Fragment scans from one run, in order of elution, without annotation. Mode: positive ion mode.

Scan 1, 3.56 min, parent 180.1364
<mz_array>163.118 180.134 145.104 171.002 145.006 169.037 158.971 138.110 117.053 141.092 157.969</mz_array>
<intensity_array>999 477 401 334 296 283 261 242 239 210 197</intensity_array>

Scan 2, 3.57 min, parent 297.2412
<mz_array>297.243 256.945 295.206 217.076 221.219 267.179 111.082 97.064 295.264 125.020 273.133 293.071 169.046 255.092 266.946 192.205</mz_array>
<intensity_array>999 127 113 111 111 111 102 91 86 85 76 68 65 65 65 24</intensity_array>

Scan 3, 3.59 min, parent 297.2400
<mz_array>297.243 222.971 295.156 289.825 257.954 196.998 237.145 233.191 295.259 201.065 279.096 279.162 216.945 275.154 202.021 281.172 257.246 255.066 214.921 174.997 193.120 263.235</mz_array>
<intensity_array>999 90 82 80 75 72 68 67 65 64 62 62 61 61 56 54 54 53 52 48 44 40</intensity_array>

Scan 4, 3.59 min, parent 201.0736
<mz_array>201.072 97.999 178.057 183.152 143.080 114.035 194.994 191.060</mz_array>
<intensity_array>999 395 298 268 233 171 159 59</intensity_array>

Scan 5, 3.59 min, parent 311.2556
<mz_array>311.256 99.118 113.147 292.141 204.950 287.105 309.274 283.087 117.094 231.106 239.083 269.133 267.151 102.063 258.900 183.209 211.091 101.058 127.146 181.123 199.072 224.048</mz_array>
<intensity_array>999 191 182 178 173 171 165 160 158 156 149 149 147 145 141 138 136 125 123 123 123 121</intensity_array>

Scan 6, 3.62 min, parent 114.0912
<mz_array>114.091 84.968</mz_array>
<intensity_array>999 119</intensity_array>

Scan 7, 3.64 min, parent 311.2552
<mz_array>311.254 293.179 295.223 309.212 275.195 309.170 172.017 250.102 293.061 99.116 174.010 264.138 149.132 255.087 268.063 309.262 156.055 249.101 242.107</mz_array>
<intensity_array>999 214 199 178 131 116 114 110 108 106 100 93 84 82 80 75 67 53 31</intensity_array>

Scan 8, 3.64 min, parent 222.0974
<mz_array>172.118 116.055 203.203 209.110 204.940 210.092 161.045 177.014 202.153 117.089 172.091 153.124 222.098 149.022 211.059</mz_array>
<intensity_array>999 701 572 548 460 390 381 358 330 325 293 265 232 214 163</intensity_array>

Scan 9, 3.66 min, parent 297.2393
<mz_array>297.242 289.101 221.143 125.130 157.123 209.034 256.118 279.231 257.239 295.233 183.102 143.105 279.177 275.146 293.067 271.036 213.131 227.221 268.968 155.082 251.179 295.356</mz_array>
<intensity_array>999 162 148 144 139 137 131 127 124 119 113 112 110 101 101 96 95 95 90 84 70 60</intensity_array>

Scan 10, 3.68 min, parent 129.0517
<mz_array>129.051 128.146 128.103 129.102 129.093</mz_array>
<intensity_array>999 58 57 37 32</intensity_array>

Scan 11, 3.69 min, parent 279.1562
<mz_array>149.021 175.118 205.092 239.047 182.152 259.212 222.122 240.125 105.033 201.057 245.227 245.949 195.054 215.094 149.051 251.079 261.235 233.022 261.002 241.050 88.036 149.103</mz_array>
<intensity_array>999 310 305 276 271 252 213 208 195 181 168 163 160 160 158 158 155 150 145 139 126 39</intensity_array>

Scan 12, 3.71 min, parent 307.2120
<mz_array>307.212 107.073 171.015 289.272 112.124 239.116 242.915 165.104 146.152 253.149 291.165 289.132 85.104 305.189 289.156 277.109 153.001 304.313 271.180 289.220 222.922 219.134</mz_array>
<intensity_array>999 463 394 346 207 207 173 170 165 161 161 153 150 150 148 145 137 132 124 119 112 104</intensity_array>

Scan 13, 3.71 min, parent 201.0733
<mz_array>156.143 184.987 102.089 143.089 108.043 167.021 193.024 103.946</mz_array>
<intensity_array>999 912 815 754 614 456 403 219</intensity_array>

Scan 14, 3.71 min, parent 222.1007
<mz_array>222.102 172.122 149.058 200.096 124.001 143.076 109.103 167.048 140.958 123.115 213.017</mz_array>
<intensity_array>999 551 473 365 356 343 300 295 243 156 65</intensity_array>

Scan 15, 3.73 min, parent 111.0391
<mz_array>99.531 90.525 88.024 108.535 97.029</mz_array>
<intensity_array>999 721 417 314 295</intensity_array>

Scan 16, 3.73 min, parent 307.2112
<mz_array>307.214 107.071 171.016 297.050 239.115 204.043 234.962 115.112 89.061 289.273 204.160 249.191 257.080 175.134 288.045 245.140 141.179 232.257 223.115 305.232 255.089 153.001</mz_array>
<intensity_array>999 384 348 311 280 253 246 210 205 198 191 191 191 186 186 176 157 157 154 152 138 133</intensity_array>

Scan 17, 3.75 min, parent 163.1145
<mz_array>163.115 145.106 75.025 137.055 125.985 149.068 160.072 161.075 116.971 131.049 117.006 107.054 143.995 143.089 154.080 116.002 122.059 84.960 144.868 139.904 132.021</mz_array>
<intensity_array>999 231 175 148 136 135 123 102 100 96 93 87 84 81 76 61 58 55 54 30 16</intensity_array>

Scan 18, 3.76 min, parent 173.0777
<mz_array>173.080 132.011 116.059 109.101 157.085 128.048 137.134 157.117 121.024</mz_array>
<intensity_array>999 400 367 320 298 261 261 109 47</intensity_array>

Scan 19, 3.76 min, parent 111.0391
<mz_array>98.514 99.532 108.536 90.527 109.041 90.950 91.288 92.349 90.734 92.422</mz_array>
<intensity_array>999 819 605 483 207 187 140 75 67 35</intensity_array>

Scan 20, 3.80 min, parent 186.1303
<mz_array>181.125 163.115 186.128 169.004 164.117 169.049 145.102 182.132 93.040 125.134 113.097 145.011 163.163</mz_array>
<intensity_array>999 942 730 261 247 247 242 232 229 212 200 197 67</intensity_array>

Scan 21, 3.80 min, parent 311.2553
<mz_array>311.255 292.718 252.108 292.915 172.028 249.082 183.214 293.208 271.034 197.153 309.202 195.079 129.052 277.041</mz_array>
<intensity_array>999 105 98 94 88 84 68 68 67 62 59 58 40 17</intensity_array>

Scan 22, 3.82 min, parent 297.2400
<mz_array>297.237 255.095 261.222 274.073 275.262 215.097 252.916 237.144 133.065 295.210 257.835 279.171 181.045 280.087</mz_array>
<intensity_array>999 317 197 149 144 143 139 118 116 112 89 54 36 34</intensity_array>

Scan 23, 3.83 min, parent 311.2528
<mz_array>311.257 85.101 175.035 231.130 116.079 148.007 234.164 163.110 224.117 257.243 128.987 293.181 242.130 309.123 275.149 259.204 228.028 99.114 241.103 295.018 103.063 183.203</mz_array>
<intensity_array>999 147 114 108 101 99 91 86 83 82 69 69 62 61 59 55 52 50 50 30 29 16</intensity_array>

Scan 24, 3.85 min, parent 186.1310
<mz_array>163.115 181.124 173.116 186.133 85.066 149.132 127.094 145.110 89.048 97.992 164.123 169.164 161.966 182.131 169.826</mz_array>
<intensity_array>999 641 449 440 363 332 304 272 267 213 210 207 182 74 31</intensity_array>

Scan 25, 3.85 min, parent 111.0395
<mz_array>99.532 98.514 88.025 90.501 96.680 90.525 82.308 100.838 99.006</mz_array>
<intensity_array>999 782 513 501 399 253 118 59 55</intensity_array>

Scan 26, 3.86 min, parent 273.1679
<mz_array>273.168 254.245 228.104 129.052 200.094 239.165 253.955 231.111 271.149 112.120 197.019 255.048 262.128 203.051</mz_array>
<intensity_array>999 212 171 156 151 134 133 131 124 123 119 116 99 65</intensity_array>

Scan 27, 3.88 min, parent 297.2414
<mz_array>297.241 263.984 275.148 201.158 181.048 257.249 295.233 263.015 275.088 129.050 259.061 278.897 239.090 295.269 227.241 166.870 295.191 234.986 197.151 117.073 279.136</mz_array>
<intensity_array>999 104 103 100 95 95 86 75 74 73 66 66 60 59 58 58 54 44 38 30 24</intensity_array>

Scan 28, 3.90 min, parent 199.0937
<mz_array>145.022 129.070 156.133 199.096 182.981 111.120 183.137 189.242</mz_array>
<intensity_array>999 881 827 655 602 569 526 140</intensity_array>

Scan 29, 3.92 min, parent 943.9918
<mz_array>943.994 749.049 346.229 141.023 463.442 226.939 477.507 340.024 787.984 562.786 880.844 911.116 925.454 664.719 906.131 564.936 809.040 896.366 770.988 570.055 713.975 941.191</mz_array>
<intensity_array>999 93 83 82 75 74 71 62 59 56 56 55 55 51 50 46 46 45 44 43 43 43</intensity_array>

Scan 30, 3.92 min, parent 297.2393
<mz_array>99.983 239.165 183.036 218.009 191.148 279.093 295.184 234.115 199.143 176.968 219.171 129.055 172.097 133.090 233.076 265.253 241.213 295.157</mz_array>
<intensity_array>999 999 982 937 920 893 840 822 734 690 628 610 610 584 478 371 292 221</intensity_array>

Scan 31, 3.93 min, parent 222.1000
<mz_array>222.102 90.990 172.114 195.117 122.017 190.993 173.081 182.108 203.061 204.085 119.978</mz_array>
<intensity_array>999 325 319 311 280 244 225 225 191 178 44</intensity_array>

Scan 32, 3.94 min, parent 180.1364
<mz_array>163.114 142.046 163.070 161.065 173.007 123.040 84.958 145.100 162.004 103.074 133.062 163.923</mz_array>
<intensity_array>999 339 294 224 195 184 166 160 160 104 61 43</intensity_array>

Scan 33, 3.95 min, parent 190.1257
<mz_array>190.126 170.968 152.952 135.067 173.114 151.149 171.156 148.033</mz_array>
<intensity_array>999 128 125 98 85 69 18 17</intensity_array>

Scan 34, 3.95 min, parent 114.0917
<mz_array>114.090 96.980</mz_array>
<intensity_array>999 81</intensity_array>

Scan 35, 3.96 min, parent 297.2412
<mz_array>297.239 279.235 295.205 149.019 174.166 99.989 127.112 281.236 257.130 222.132 270.918 145.020 244.996 280.212 286.190</mz_array>
<intensity_array>999 115 100 80 73 65 65 63 60 54 51 34 32 12 11</intensity_array>

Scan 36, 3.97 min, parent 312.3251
<mz_array>157.000 270.194 293.197 253.286 113.133 180.135 85.097 102.066 141.164 296.069 269.168 295.139 245.099 254.013 310.204 85.114 183.210 293.083 294.901 293.126</mz_array>
<intensity_array>999 967 870 838 741 693 653 588 564 540 500 467 459 459 459 451 443 435 282 274</intensity_array>

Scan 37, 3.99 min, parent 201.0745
<mz_array>201.075 137.136 185.136 177.978 176.985 196.016 142.047</mz_array>
<intensity_array>999 229 201 167 146 146 138</intensity_array>

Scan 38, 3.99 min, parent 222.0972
<mz_array>222.098 172.117 98.020 173.172 159.113</mz_array>
<intensity_array>999 642 516 197 52</intensity_array>

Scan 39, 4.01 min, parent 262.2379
<mz_array>262.238 203.027 230.145 115.075 227.169 192.087 207.890 222.142 214.220 215.226 221.927 245.072 215.097 246.048 242.955</mz_array>
<intensity_array>999 217 164 161 158 155 153 150 131 131 120 115 110 105 87</intensity_array>

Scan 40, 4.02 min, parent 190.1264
<mz_array>190.126 101.057 149.027 134.066 175.119 167.052 134.939 137.076</mz_array>
<intensity_array>999 120 90 84 62 61 43 42</intensity_array>

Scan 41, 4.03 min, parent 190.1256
<mz_array>190.126 170.968 134.065 162.020 155.001 153.125</mz_array>
<intensity_array>999 112 90 74 63 43</intensity_array>

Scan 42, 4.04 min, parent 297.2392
<mz_array>297.237 255.098 245.220 205.088 234.900 261.136 87.041 203.165 227.186 279.195 277.215 149.130 188.995 185.861 183.169 127.111 124.016 295.214</mz_array>
<intensity_array>999 95 94 88 87 82 78 70 65 59 57 55 55 52 50 44 34 29</intensity_array>

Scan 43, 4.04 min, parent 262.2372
<mz_array>262.236 214.217 221.072 243.042 243.946 215.221 172.128 245.031 231.114 247.155 157.043 195.003 166.908 203.030 245.157</mz_array>
<intensity_array>999 237 104 84 83 78 77 73 71 67 60 58 57 49 43</intensity_array>

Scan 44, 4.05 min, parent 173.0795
<mz_array>173.079 162.057 157.091 126.128 156.081 152.020 127.088</mz_array>
<intensity_array>999 283 208 186 174 120 51</intensity_array>

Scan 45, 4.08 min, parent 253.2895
<mz_array>234.950 235.095 216.944 236.098 236.946 236.045 85.099 165.122 198.952 207.180 219.170 198.929 177.163 183.205 251.235 237.127 217.089 229.994 189.161 235.963</mz_array>
<intensity_array>999 318 279 173 169 130 126 121 117 111 89 76 73 73 73 70 69 68 60 20</intensity_array>

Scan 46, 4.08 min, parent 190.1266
<mz_array>190.124 106.028 179.147 116.929 170.965 172.142</mz_array>
<intensity_array>999 85 84 72 70 44</intensity_array>

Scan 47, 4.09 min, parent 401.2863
<mz_array>401.286 245.947 399.237 243.193 303.003 159.156 371.122 205.201 199.081 302.929 295.129 297.144 399.193 327.068 313.168 383.250 189.055 288.994 283.141 395.003 313.203</mz_array>
<intensity_array>999 181 171 153 142 133 125 120 117 111 106 100 94 93 91 87 81 78 72 65 64</intensity_array>

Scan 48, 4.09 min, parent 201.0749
<mz_array>201.074 95.085 123.115 165.130 183.120 185.157 176.977 118.070</mz_array>
<intensity_array>999 671 444 409 353 328 313 55</intensity_array>

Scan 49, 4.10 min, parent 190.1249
<mz_array>190.127 170.964 173.013 132.051 163.002 182.143 119.088 166.048 167.958 129.048 139.043 181.041 139.000</mz_array>
<intensity_array>999 150 81 76 63 61 56 54 54 49 49 38 36</intensity_array>

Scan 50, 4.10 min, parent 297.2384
<mz_array>245.187 283.235 156.932 255.135 136.008 280.010 279.911 159.126 275.155 294.084 127.114 279.181 194.143 259.207 239.085 131.090 278.952 295.198 132.987 278.870 294.708 269.034</mz_array>
<intensity_array>999 964 938 877 869 738 712 660 651 643 617 617 608 547 478 469 460 452 434 434 374 321</intensity_array>

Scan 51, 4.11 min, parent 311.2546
<mz_array>311.255 277.214 309.240 293.189 163.111 245.185 257.202 99.116 167.064 295.047 309.119 177.091 309.206 193.142 199.084 258.894 136.003 309.149 238.151 240.727</mz_array>
<intensity_array>999 287 254 230 205 202 186 179 169 162 155 150 146 136 134 132 120 82 52 45</intensity_array>

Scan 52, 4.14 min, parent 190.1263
<mz_array>190.127 135.044 153.126 172.959 148.080 134.941 162.015 155.028 130.087 170.958</mz_array>
<intensity_array>999 127 113 97 90 82 80 78 75 59</intensity_array>

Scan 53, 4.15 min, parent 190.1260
<mz_array>190.125 170.963 155.145 134.058 162.006 78.000 121.985 143.996 158.159</mz_array>
<intensity_array>999 166 95 94 91 86 78 72 50</intensity_array>

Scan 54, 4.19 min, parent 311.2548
<mz_array>311.259 183.208 169.201 111.119 271.895 295.210 86.110 216.022 179.096 199.146 167.039 101.061 113.130 91.059 235.162 303.183 294.184 116.992 193.115</mz_array>
<intensity_array>999 292 148 146 118 102 97 91 90 87 82 80 72 71 69 67 52 48 41</intensity_array>

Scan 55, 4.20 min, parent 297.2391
<mz_array>297.239 156.014 197.114 242.897 172.113 199.997 261.091 245.230 205.083 224.956 256.119 253.177 281.092 279.224 281.163 279.181 177.077</mz_array>
<intensity_array>999 108 100 92 89 80 80 76 74 74 70 67 67 64 58 55 43</intensity_array>

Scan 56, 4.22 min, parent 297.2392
<mz_array>297.241 279.219 277.160 214.083 194.033 205.091 176.061 121.102 97.103 192.027 256.999 260.245 109.105 275.140 218.119 195.126 281.222 159.124 291.106 255.290 261.079 295.181</mz_array>
<intensity_array>999 120 100 99 97 97 95 93 89 87 85 79 77 72 70 68 66 65 63 57 54 51</intensity_array>

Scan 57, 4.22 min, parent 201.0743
<mz_array>201.071 116.004 184.180 125.099 183.145 99.093 158.992</mz_array>
<intensity_array>999 319 220 217 205 174 159</intensity_array>

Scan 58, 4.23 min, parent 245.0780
<mz_array>203.035 184.085 113.095 149.091 129.054 189.134 204.066 195.074 201.015 225.149 228.179</mz_array>
<intensity_array>999 547 484 452 447 426 416 379 368 358 121</intensity_array>

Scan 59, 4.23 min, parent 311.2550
<mz_array>286.908 95.011 153.059 212.116 251.126 113.133 292.139 101.062 155.041 103.037 149.133 235.157 309.201 241.071 217.197 293.208 253.143 291.095 287.161 209.081 283.122 194.937</mz_array>
<intensity_array>999 932 896 770 696 688 637 607 607 599 599 592 570 548 525 496 481 474 466 437 437 400</intensity_array>

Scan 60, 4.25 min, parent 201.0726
<mz_array>201.075 85.065 95.085 167.103 141.963 177.976 165.126 84.938</mz_array>
<intensity_array>999 271 187 164 143 141 137 126</intensity_array>

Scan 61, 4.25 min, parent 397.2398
<mz_array>397.241 395.223 253.178 234.905 101.073 332.183 351.148 301.172 123.041 311.259 214.919 380.311 369.203 101.056 215.049 395.111</mz_array>
<intensity_array>999 289 245 215 208 176 166 149 147 142 108 96 76 70 60 40</intensity_array>

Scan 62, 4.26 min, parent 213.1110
<mz_array>213.110 180.131 188.983 182.082 99.116 193.984 139.075 152.953 145.076 194.129 139.113 195.119 150.061 111.044</mz_array>
<intensity_array>999 346 235 214 204 202 195 192 178 173 147 147 133 126</intensity_array>

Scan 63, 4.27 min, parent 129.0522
<mz_array>129.051 92.943 113.057 118.007</mz_array>
<intensity_array>999 128 111 105</intensity_array>

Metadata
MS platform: maXis
Sample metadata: method: C18 reverse phase, ESI positive, maXis; run type: blank
Data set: Shiseido skin samples
MassIVE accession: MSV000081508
